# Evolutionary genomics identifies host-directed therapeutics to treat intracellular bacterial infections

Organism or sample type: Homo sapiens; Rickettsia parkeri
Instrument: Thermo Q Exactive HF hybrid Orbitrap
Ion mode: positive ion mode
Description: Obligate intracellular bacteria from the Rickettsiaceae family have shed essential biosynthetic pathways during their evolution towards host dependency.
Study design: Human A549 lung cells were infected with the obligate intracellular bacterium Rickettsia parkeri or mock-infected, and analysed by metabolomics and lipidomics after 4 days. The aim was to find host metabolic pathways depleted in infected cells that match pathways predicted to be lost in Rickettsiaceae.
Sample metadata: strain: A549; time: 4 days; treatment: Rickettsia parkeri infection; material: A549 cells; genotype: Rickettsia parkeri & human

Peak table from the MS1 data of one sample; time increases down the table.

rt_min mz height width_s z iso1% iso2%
4.90 117.0850 2.9e7 10 1 4 -
4.90 134.0811 5.8e6 11 - - -
4.90 84.0808 2.9e6 3 - - -
4.90 104.0707 5.1e6 3 - - -
4.92 137.0457 1.2e8 2 - - -
4.95 189.1233 1.4e7 4 1 8 -
4.95 138.0491 7.4e6 18 1 4 -
4.95 404.1423 7.6e6 15 1 21 3
4.95 104.0706 7.3e6 5 1 5 -
4.95 141.9586 4.1e6 7 - - -
4.98 268.1038 1.2e8 17 1 11 1
4.98 136.0618 6.5e6 5 - - -
4.98 112.1121 5.0e6 5 - - -
4.98 167.0927 4.1e6 14 1 8 -
5.00 104.0706 3.6e6 2 - - -
5.01 84.0808 3.1e6 4 - - -
5.02 100.1121 6.3e6 5 1 7 -
5.04 102.1278 5.6e6 21 - - -
5.07 113.1635 5.6e6 2 - - -
5.08 118.0651 5.8e6 29 - - -
5.08 112.1121 4.1e6 16 - - -
5.08 104.1069 4.5e8 2 1 9 -
5.08 141.9586 4.0e6 16 - - -
5.09 84.0808 3.1e6 14 1 10 -
5.10 113.1635 1.0e7 2 - - -
5.14 104.1027 8.8e6 5 - - -
5.14 104.0873 4.4e6 3 - - -
5.14 105.1103 6.9e7 3 - - -
5.16 113.1635 1.6e7 4 - - -
5.16 104.0878 5.0e6 7 - - -
5.18 104.1069 1.4e9 7 1 6 -
5.18 105.1041 5.1e6 9 - - -
5.21 105.1106 6.3e7 2 - - -
5.21 104.1121 5.8e6 8 - - -
5.24 302.1961 8.8e6 4 1 18 -
5.24 74.0964 4.7e6 10 - - -
5.25 703.5746 8.3e6 4 1 45 10
5.25 494.3240 8.2e6 7 1 26 -
5.25 524.3713 4.0e6 4 1 30 7
5.26 90.0550 5.9e6 5 1 4 -
